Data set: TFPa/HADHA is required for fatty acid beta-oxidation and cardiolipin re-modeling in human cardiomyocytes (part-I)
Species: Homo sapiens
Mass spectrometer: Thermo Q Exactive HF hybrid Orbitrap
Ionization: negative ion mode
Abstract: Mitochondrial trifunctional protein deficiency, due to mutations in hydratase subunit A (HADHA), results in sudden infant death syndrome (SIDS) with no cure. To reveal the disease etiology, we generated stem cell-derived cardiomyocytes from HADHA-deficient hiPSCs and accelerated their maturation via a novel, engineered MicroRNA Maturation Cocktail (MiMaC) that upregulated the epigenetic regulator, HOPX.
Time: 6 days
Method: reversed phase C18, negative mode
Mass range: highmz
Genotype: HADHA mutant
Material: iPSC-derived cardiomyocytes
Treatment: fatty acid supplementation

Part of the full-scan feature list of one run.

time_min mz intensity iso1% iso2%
5.87 1525.181 9.4e4 - -
5.87 1501.868 6.9e4 - -
5.87 1364.950 6.3e4 - -
5.87 1502.321 5.8e4 96 -
5.87 1469.125 5.4e4 - -
5.87 1533.126 5.4e4 - -
5.87 1550.190 4.4e4 93 57
5.87 1363.948 4.3e4 - -
5.87 1274.886 4.1e4 122 88
5.87 1389.966 3.1e4 - -
5.87 1602.065 3.1e4 58 -
5.87 1501.177 2.5e4 - -
5.87 1321.833 2.3e4 81 -
5.87 1334.847 2.0e4 - -
5.87 1388.965 1.9e4 - -
5.87 1670.234 1.8e4 - -
5.87 1232.835 1.7e4 - -
5.88 1278.824 1.9e4 - -
5.88 1516.107 9.1e4 116 -
5.88 1249.861 5.7e4 102 56
5.88 1600.060 3.9e4 - -
5.88 1316.086 3.2e4 68 -
5.88 1478.316 3.0e4 - -
5.88 1322.903 2.2e4 - -
5.88 1225.859 2.0e4 - -
5.88 1558.138 2.0e4 - -
5.88 1576.071 1.9e4 - -
5.88 1262.825 1.8e4 - -
5.88 1513.152 1.1e5 - -
5.88 1459.163 9.8e4 97 -
5.88 1466.094 4.7e4 97 58
5.88 1374.084 4.2e4 - -
5.88 1400.089 4.1e4 - -
5.88 1365.953 3.0e4 - -
5.88 1695.238 2.9e4 - -
5.88 1616.186 2.8e4 - -
5.88 1423.099 2.7e4 - -
5.88 1220.787 1.8e4 - -
5.88 1626.074 1.7e4 96 -
5.88 1347.920 1.6e4 - -
